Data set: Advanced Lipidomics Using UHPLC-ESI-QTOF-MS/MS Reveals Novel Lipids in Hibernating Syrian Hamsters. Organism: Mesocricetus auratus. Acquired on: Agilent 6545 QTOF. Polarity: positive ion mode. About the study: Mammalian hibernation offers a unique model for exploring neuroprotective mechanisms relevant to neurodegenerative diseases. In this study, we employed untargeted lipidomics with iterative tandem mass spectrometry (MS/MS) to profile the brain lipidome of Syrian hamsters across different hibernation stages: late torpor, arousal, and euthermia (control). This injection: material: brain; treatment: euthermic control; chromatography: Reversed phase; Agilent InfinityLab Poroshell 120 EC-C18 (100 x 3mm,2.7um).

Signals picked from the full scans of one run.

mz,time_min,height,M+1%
1572.189,11.48,2.7e3,98
928.644,11.48,1.4e3,-
1516.163,11.48,1.3e3,87
1634.249,11.49,4.3e3,101
594.350,11.49,2.7e3,-
701.582,11.49,2.4e3,-
540.304,11.49,2.0e3,-
1540.207,11.49,1.8e3,-
920.687,11.49,1.7e3,-
681.486,11.49,1.5e3,-
662.607,11.49,1.3e3,-
998.547,11.49,1.2e3,-
742.612,11.49,1.0e3,-
644.596,11.49,9.4e2,-
1566.223,11.51,7.1e3,102
794.592,11.51,5.5e3,-
665.511,11.51,4.8e3,41
792.553,11.51,3.1e3,53
956.557,11.51,1.6e3,59
643.531,11.51,1.3e3,-
1191.396,11.51,1.2e3,135
866.652,11.51,8.2e2,-
974.603,11.53,2.1e3,59
1542.184,11.53,2.0e3,92
888.646,11.53,1.5e3,-
952.611,11.53,1.3e3,-
831.594,11.53,8.7e2,-
854.638,11.54,7.3e3,63
828.691,11.54,7.1e3,52
720.553,11.54,6.7e3,-
1204.402,11.54,6.0e3,148
766.575,11.54,5.5e3,45
1592.238,11.54,4.4e3,100
1606.175,11.54,3.4e3,102
1628.159,11.54,3.2e3,111
862.700,11.54,2.9e3,58
1219.879,11.54,2.2e3,-
800.109,11.54,1.8e3,-
825.576,11.54,1.8e3,-
742.536,11.54,1.6e3,-
1220.381,11.54,1.3e3,-
905.694,11.54,1.2e3,-
922.556,11.54,1.1e3,-
1564.162,11.54,9.7e2,90
840.567,11.56,6.8e3,50
868.558,11.56,4.9e3,-
614.548,11.56,4.2e3,47
610.540,11.56,2.3e3,46
850.591,11.56,1.8e3,63
990.597,11.56,1.7e3,62
908.590,11.56,1.5e3,-
904.573,11.56,1.3e3,-
1602.237,11.58,5.3e3,106
852.587,11.58,5.1e3,54
824.108,11.58,4.4e3,-
758.611,11.58,2.9e3,-
615.487,11.58,1.6e3,-
946.574,11.58,1.1e3,-
1626.230,11.58,8.6e2,-
917.596,11.58,8.6e2,-
832.594,11.58,8.1e2,-
918.603,11.59,3.2e3,-
1534.175,11.59,2.9e3,117
1556.158,11.59,1.5e3,-
921.592,11.59,1.3e3,-
863.560,11.59,1.3e3,-
911.551,11.59,9.9e2,81
758.221,11.61,5.8e3,69
799.248,11.61,5.2e3,78
676.634,11.61,3.2e3,50
612.591,11.61,2.4e3,-
878.633,11.61,1.4e3,-
876.646,11.61,8.1e2,-
555.534,11.63,4.3e3,-
738.541,11.63,3.6e3,-
838.710,11.63,1.6e3,-
904.648,11.63,1.4e3,-
600.518,11.63,1.0e3,-
465.388,11.63,8.1e2,-
391.284,11.64,5.8e3,25
896.684,11.64,5.7e3,64
496.420,11.64,3.7e3,-
892.653,11.64,3.6e3,-
936.617,11.64,3.4e3,-
598.576,11.64,2.9e3,-
636.559,11.64,2.0e3,-
112.095,11.64,1.4e3,-
760.524,11.64,1.2e3,-
312.362,11.64,1.1e3,-
875.510,11.64,1.1e3,-
912.716,11.66,4.5e3,67
429.289,11.66,4.4e3,29
777.560,11.66,4.0e3,-
922.700,11.66,3.8e3,63
449.337,11.66,3.7e3,-
824.606,11.66,3.6e3,-
590.548,11.66,3.1e3,-
822.538,11.66,2.5e3,66
898.552,11.66,1.7e3,-
435.266,11.66,1.5e3,-
